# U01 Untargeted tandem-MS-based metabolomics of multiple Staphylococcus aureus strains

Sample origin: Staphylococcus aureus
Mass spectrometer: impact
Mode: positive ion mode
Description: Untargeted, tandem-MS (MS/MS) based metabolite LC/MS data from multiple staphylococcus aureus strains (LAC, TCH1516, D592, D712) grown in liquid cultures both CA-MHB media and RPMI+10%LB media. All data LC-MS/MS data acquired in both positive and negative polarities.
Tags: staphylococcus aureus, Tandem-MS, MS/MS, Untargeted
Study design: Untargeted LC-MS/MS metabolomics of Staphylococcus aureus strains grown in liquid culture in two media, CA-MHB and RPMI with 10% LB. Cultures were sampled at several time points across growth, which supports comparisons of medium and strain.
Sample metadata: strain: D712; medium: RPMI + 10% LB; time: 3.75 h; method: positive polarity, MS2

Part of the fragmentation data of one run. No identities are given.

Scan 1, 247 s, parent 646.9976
(110.071 146)
(120.080 333)
(195.108 167)
(198.127 162)
(212.132 192)
(217.081 152)
(226.120 269)
(235.119 192)
(252.140 156)
(266.130 345)
(278.145 341)
(296.160 205)
(323.175 306)
(331.161 432)
(341.181 202)
(363.179 226)
(377.211 143)
(395.237 265)
(419.722 264)
(428.210 1000)
(429.220 284)
(468.239 174)
(526.268 154)
(558.288 228)
(558.789 166)
(607.823 157)
(616.825 258)
(617.331 208)

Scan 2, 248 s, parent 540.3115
(86.096 51)
(126.054 44)
(141.104 111)
(155.117 192)
(167.116 52)
(183.114 139)
(183.150 167)
(195.117 96)
(200.140 744)
(201.142 98)
(211.146 128)
(215.140 1000)
(216.144 165)
(228.135 106)
(230.116 84)
(294.184 77)
(308.199 196)
(312.189 56)
(316.189 70)
(325.187 47)
(391.232 101)
(409.245 143)
(426.277 93)
(440.251 47)
(509.310 48)
(519.301 48)
(537.309 120)
(538.316 46)

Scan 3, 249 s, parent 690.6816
(120.081 396)
(195.111 127)
(198.133 202)
(212.135 148)
(212.165 128)
(216.106 139)
(217.082 158)
(226.113 292)
(234.120 143)
(235.123 150)
(269.109 421)
(278.139 233)
(296.165 262)
(314.137 147)
(323.155 256)
(331.156 474)
(363.174 151)
(363.202 127)
(380.164 189)
(395.217 130)
(397.160 260)
(397.218 159)
(428.211 1000)
(429.251 202)
(485.745 142)
(673.323 222)
(682.362 156)
(682.813 136)

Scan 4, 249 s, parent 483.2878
(86.100 133)
(156.095 78)
(169.124 102)
(183.109 75)
(183.155 439)
(195.081 76)
(195.106 185)
(208.110 83)
(211.148 353)
(212.107 85)
(212.144 91)
(215.139 1000)
(216.145 107)
(230.098 88)
(239.191 74)
(260.173 76)
(280.206 146)
(294.191 129)
(308.203 208)
(312.153 86)
(312.176 123)
(312.206 95)
(316.190 77)
(391.252 179)
(393.302 85)
(409.253 135)
(410.290 98)
(421.282 86)

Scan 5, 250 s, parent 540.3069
(141.098 65)
(141.115 60)
(155.112 145)
(167.122 46)
(169.134 54)
(183.084 46)
(183.109 122)
(183.145 172)
(195.100 55)
(195.118 64)
(200.138 582)
(201.132 48)
(211.143 116)
(215.137 1000)
(216.139 106)
(228.131 127)
(294.167 75)
(308.192 169)
(312.183 48)
(316.188 60)
(365.224 46)
(391.234 78)
(409.231 148)
(410.236 58)
(426.256 68)
(440.241 47)
(519.291 69)
(537.299 109)

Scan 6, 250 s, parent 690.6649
(120.080 230)
(195.110 162)
(212.140 150)
(217.088 165)
(226.120 235)
(235.118 133)
(269.113 281)
(278.152 222)
(296.150 175)
(296.172 189)
(314.139 143)
(323.171 268)
(331.166 457)
(363.178 155)
(367.219 125)
(380.170 174)
(395.237 141)
(397.172 216)
(428.216 1000)
(429.208 274)
(485.239 183)
(485.739 169)
(526.279 140)
(533.771 158)
(632.812 137)
(673.336 307)
(682.341 151)
(682.838 148)

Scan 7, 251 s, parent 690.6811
(120.082 383)
(195.112 221)
(212.132 225)
(216.095 258)
(226.119 522)
(229.157 309)
(234.101 195)
(244.129 256)
(269.104 284)
(278.152 390)
(296.160 314)
(323.190 338)
(331.163 745)
(363.184 278)
(377.222 182)
(380.164 210)
(380.187 296)
(395.220 241)
(397.174 235)
(428.207 1000)
(429.213 273)
(485.244 255)
(623.821 163)
(624.302 188)
(632.791 184)
(673.349 224)
(674.330 169)
(682.327 246)

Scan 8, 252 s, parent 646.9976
(101.073 300)
(110.067 245)
(120.077 374)
(198.122 271)
(217.082 284)
(226.124 443)
(229.169 243)
(230.111 304)
(266.123 415)
(272.158 586)
(296.164 442)
(314.132 270)
(323.173 353)
(331.164 794)
(341.194 245)
(363.191 458)
(367.242 296)
(385.225 247)
(395.235 347)
(419.727 457)
(428.218 1000)
(429.221 346)
(468.251 306)
(536.251 581)
(558.779 283)
(573.321 255)
(616.871 240)
(645.351 435)

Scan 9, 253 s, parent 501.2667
(127.085 240)
(136.075 984)
(155.078 250)
(169.135 364)
(181.095 478)
(197.134 358)
(198.127 130)
(199.108 81)
(212.106 70)
(215.139 1000)
(216.145 189)
(226.113 77)
(226.129 80)
(226.159 78)
(227.099 116)
(230.113 140)
(241.087 104)
(255.139 85)
(258.058 66)
(258.100 104)
(272.161 170)
(275.094 98)
(280.166 96)
(292.127 386)
(310.208 100)
(326.173 66)
(367.232 76)
(421.174 235)

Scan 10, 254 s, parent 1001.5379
(136.067 86)
(169.133 82)
(197.131 114)
(215.134 239)
(292.125 212)
(310.197 120)
(326.148 149)
(326.181 171)
(385.217 92)
(385.264 85)
(421.176 252)
(422.164 105)
(581.306 192)
(581.370 568)
(582.318 151)
(582.356 145)
(582.398 200)
(617.292 218)
(617.323 260)
(710.373 88)
(710.432 83)
(710.481 102)
(730.318 129)
(730.391 455)
(731.393 162)
(787.422 386)
(788.431 134)
(1001.545 1000)

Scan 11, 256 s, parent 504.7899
(102.057 117)
(115.100 130)
(133.062 256)
(169.136 266)
(197.132 245)
(198.122 166)
(213.044 128)
(213.094 684)
(214.158 167)
(226.068 149)
(226.122 802)
(227.067 113)
(229.119 120)
(229.152 170)
(230.058 274)
(230.117 1000)
(231.110 145)
(307.198 127)
(325.191 297)
(339.207 415)
(354.153 178)
(356.245 149)
(357.223 131)
(438.279 165)
(440.129 120)
(468.210 183)
(468.255 480)
(469.272 125)

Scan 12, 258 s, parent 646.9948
(110.069 282)
(120.076 504)
(181.095 207)
(183.145 337)
(195.103 323)
(212.133 286)
(217.076 311)
(217.120 231)
(226.115 486)
(235.110 416)
(266.127 409)
(278.145 387)
(296.154 437)
(323.187 218)
(331.157 432)
(363.183 533)
(395.226 244)
(419.713 364)
(420.209 226)
(428.164 291)
(428.217 1000)
(468.226 221)
(536.242 446)
(573.300 219)
(616.822 256)
(616.866 210)
(617.371 238)
(628.288 207)

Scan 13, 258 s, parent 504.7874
(101.067 83)
(110.072 132)
(130.060 230)
(146.057 93)
(155.073 96)
(183.097 138)
(184.072 585)
(185.077 111)
(188.064 87)
(197.135 139)
(198.113 138)
(203.117 79)
(211.149 83)
(213.089 216)
(215.146 79)
(217.128 126)
(226.124 280)
(229.094 1000)
(229.145 193)
(230.112 669)
(231.122 142)
(237.207 81)
(257.092 141)
(263.157 98)
(283.137 87)
(339.202 118)
(438.245 94)
(468.240 153)

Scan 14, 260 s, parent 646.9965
(104.054 334)
(110.072 289)
(120.079 717)
(155.091 394)
(195.113 463)
(217.137 415)
(226.115 506)
(229.152 622)
(230.116 469)
(235.119 671)
(266.125 466)
(278.153 407)
(296.162 313)
(314.130 292)
(315.159 350)
(331.166 506)
(341.181 426)
(363.170 642)
(419.731 424)
(428.218 1000)
(429.221 474)
(468.243 317)
(607.822 356)
(616.840 364)
(617.327 385)
(628.294 325)
(644.302 899)
(645.306 666)

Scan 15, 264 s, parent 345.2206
(95.065 95)
(107.053 78)
(110.073 993)
(111.068 67)
(111.088 90)
(116.050 80)
(116.067 139)
(138.059 90)
(138.084 61)
(166.065 164)
(178.139 507)
(179.142 75)
(183.158 110)
(206.125 155)
(211.161 59)
(218.114 64)
(221.091 74)
(223.148 1000)
(224.143 117)
(229.141 183)
(229.164 146)
(234.129 112)
(234.165 60)
(249.092 77)
(251.141 603)
(252.149 124)
(261.117 61)
(330.191 70)

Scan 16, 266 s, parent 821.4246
(127.084 59)
(155.080 184)
(169.130 690)
(170.133 73)
(197.127 175)
(215.135 1000)
(216.136 125)
(272.152 435)
(273.159 67)
(310.203 80)
(338.130 496)
(339.140 68)
(367.218 108)
(385.230 319)
(386.229 56)
(409.197 503)
(410.201 131)
(437.190 906)
(438.189 216)
(522.274 70)
(550.268 424)
(550.393 60)
(551.267 121)
(581.350 243)
(582.356 78)
(607.290 359)
(607.429 50)
(608.287 116)

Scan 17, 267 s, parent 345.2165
(95.053 156)
(110.068 1000)
(111.062 185)
(116.061 91)
(116.077 103)
(116.094 64)
(138.063 88)
(138.082 80)
(166.073 164)
(167.085 67)
(178.079 82)
(178.130 562)
(179.151 62)
(183.146 71)
(211.151 75)
(223.136 568)
(223.162 822)
(223.218 122)
(224.162 232)
(229.124 108)
(229.162 158)
(233.148 77)
(233.204 74)
(234.117 170)
(251.147 552)
(252.157 139)
(303.201 65)
(317.135 76)

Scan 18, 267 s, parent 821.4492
(127.090 94)
(155.083 197)
(169.137 761)
(197.132 225)
(215.142 1000)
(216.142 126)
(272.167 404)
(338.144 479)
(339.145 103)
(367.239 193)
(385.241 278)
(385.258 265)
(409.219 514)
(410.186 112)
(410.223 173)
(437.219 953)
(438.143 93)
(438.218 244)
(550.211 167)
(550.285 309)
(550.327 220)
(551.251 111)
(551.296 129)
(581.348 202)
(581.401 229)
(582.400 91)
(607.302 306)
(608.304 104)

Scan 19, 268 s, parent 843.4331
(155.070 272)
(199.098 218)
(215.134 252)
(229.148 205)
(230.111 303)
(244.143 223)
(253.122 207)
(284.124 201)
(407.218 274)
(437.213 292)
(504.252 239)
(504.311 215)
(504.340 279)
(603.342 981)
(603.394 655)
(604.317 419)
(604.355 350)
(656.312 218)
(744.232 350)
(744.368 1000)
(744.472 268)
(745.320 478)
(745.374 255)
(840.439 308)
(840.470 297)
(841.256 203)
(841.311 207)
(841.448 558)

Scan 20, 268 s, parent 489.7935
(84.045 70)
(86.094 88)
(115.082 88)
(134.067 134)
(157.053 83)
(173.128 235)
(183.152 82)
(226.087 161)
(226.118 604)
(227.112 80)
(229.154 1000)
(230.154 140)
(231.162 61)
(243.111 138)
(244.130 61)
(247.161 193)
(275.158 62)
(312.165 97)
(322.148 76)
(323.137 101)
(326.209 472)
(327.210 83)
(339.164 92)
(340.165 603)
(341.148 138)
(409.230 64)
(425.254 75)
(453.245 252)

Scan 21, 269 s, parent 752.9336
(173.111 87)
(173.125 98)
(183.150 88)
(215.137 1000)
(215.256 118)
(216.112 86)
(216.143 98)
(226.115 395)
(316.126 90)
(316.185 166)
(340.127 291)
(340.162 402)
(341.156 96)
(409.178 109)
(409.235 123)
(425.187 84)
(425.239 121)
(425.263 125)
(453.252 295)
(454.225 97)
(522.277 84)
(537.291 96)
(635.348 111)
(636.328 129)
(638.342 208)
(653.316 174)
(653.369 202)
(654.360 138)

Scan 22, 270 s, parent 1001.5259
(183.146 28)
(215.133 22)
(230.115 107)
(252.139 28)
(261.126 27)
(337.218 60)
(365.215 127)
(366.223 31)
(390.174 34)
(440.255 35)
(462.272 23)
(512.278 29)
(577.321 24)
(594.329 289)
(595.308 71)
(595.344 62)
(596.308 23)
(741.390 48)
(744.415 47)
(745.396 27)
(772.412 152)
(773.381 49)
(773.428 74)
(774.406 32)
(984.470 36)
(984.539 37)
(985.514 26)
(1001.519 1000)

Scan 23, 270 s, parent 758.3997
(171.114 53)
(199.105 80)
(215.142 98)
(217.136 166)
(227.103 284)
(229.116 67)
(245.131 159)
(247.135 68)
(268.166 62)
(326.171 50)
(344.184 1000)
(344.254 78)
(345.188 153)
(387.236 49)
(415.215 46)
(453.266 57)
(491.256 55)
(588.308 269)
(588.428 55)
(589.294 79)
(589.344 59)
(758.407 77)

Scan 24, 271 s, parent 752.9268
(173.121 121)
(215.136 1000)
(216.139 152)
(226.116 256)
(230.114 78)
(308.187 95)
(316.182 119)
(340.158 465)
(341.160 72)
(409.235 103)
(425.249 122)
(426.251 98)
(453.240 296)
(454.247 72)
(522.277 87)
(523.263 85)
(537.260 63)
(537.318 85)
(540.276 74)
(620.354 101)
(635.377 115)
(636.367 66)
(638.371 201)
(639.347 59)
(639.370 61)
(653.387 242)
(654.364 124)
(654.409 65)

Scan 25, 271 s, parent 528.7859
(120.076 41)
(127.086 334)
(141.102 75)
(155.082 479)
(169.098 63)
(173.131 41)
(183.148 45)
(186.125 207)
(214.126 41)
(219.142 44)
(229.159 1000)
(230.168 96)
(256.131 40)
(274.170 42)
(284.129 304)
(285.128 63)
(369.237 53)
(397.219 110)
(398.226 47)

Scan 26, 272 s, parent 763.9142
(173.128 196)
(215.139 1000)
(216.137 95)
(216.158 139)
(217.141 84)
(226.120 294)
(230.113 141)
(244.133 107)
(294.124 85)
(312.168 87)
(316.165 88)
(338.189 79)
(340.165 452)
(341.162 108)
(345.188 90)
(357.204 136)
(389.223 80)
(425.259 155)
(453.252 310)
(522.260 77)
(556.797 110)
(635.364 101)
(638.359 87)
(653.368 110)
(663.808 84)
(663.868 222)
(664.390 177)
(664.876 112)

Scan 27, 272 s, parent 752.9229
(173.132 94)
(215.140 1000)
(216.142 127)
(226.122 306)
(230.119 93)
(243.113 57)
(308.198 105)
(312.202 58)
(316.188 108)
(340.111 87)
(340.166 393)
(341.174 93)
(357.186 57)
(391.243 69)
(409.251 66)
(425.258 114)
(426.235 60)
(453.252 267)
(522.269 77)
(537.325 77)
(540.268 59)
(620.327 77)
(635.335 78)
(636.340 71)
(638.371 196)
(639.335 63)
(653.370 194)
(654.375 72)

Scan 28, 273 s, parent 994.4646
(233.122 336)
(261.124 762)
(262.116 170)
(279.121 183)
(358.121 295)
(359.131 152)
(359.168 132)
(376.180 1000)
(377.176 269)
(377.211 182)
(489.274 225)
(505.196 394)
(505.278 165)
(506.148 175)
(506.212 255)
(584.280 128)
(590.312 162)
(591.259 167)
(601.219 151)
(601.272 241)
(618.251 588)
(618.302 559)
(619.259 662)
(620.282 179)
(878.359 153)
(879.329 165)
(879.376 237)
(879.431 231)

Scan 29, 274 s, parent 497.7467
(115.061 175)
(116.072 1000)
(120.079 296)
(133.062 175)
(136.078 702)
(185.055 674)
(202.088 178)
(217.123 161)
(226.085 215)
(230.079 402)
(230.118 241)
(231.087 207)
(231.113 203)
(233.128 585)
(244.094 296)
(247.120 333)
(248.091 271)
(248.156 196)
(261.140 304)
(279.142 261)
(328.154 160)
(340.156 179)
(341.103 189)
(341.147 211)
(358.137 371)
(358.162 483)
(359.145 274)
(443.174 297)

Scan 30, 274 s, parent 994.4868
(233.140 364)
(261.131 790)
(262.132 190)
(358.147 287)
(359.136 188)
(376.196 1000)
(377.183 201)
(377.209 214)
(489.283 273)
(490.292 142)
(505.210 312)
(505.237 367)
(506.229 178)
(573.271 149)
(584.232 138)
(590.314 187)
(591.305 233)
(601.289 225)
(618.292 657)
(618.343 422)
(619.285 477)
(619.315 432)
(620.311 126)
(878.411 146)
(878.451 158)
(879.416 279)
(879.483 236)
(994.475 403)
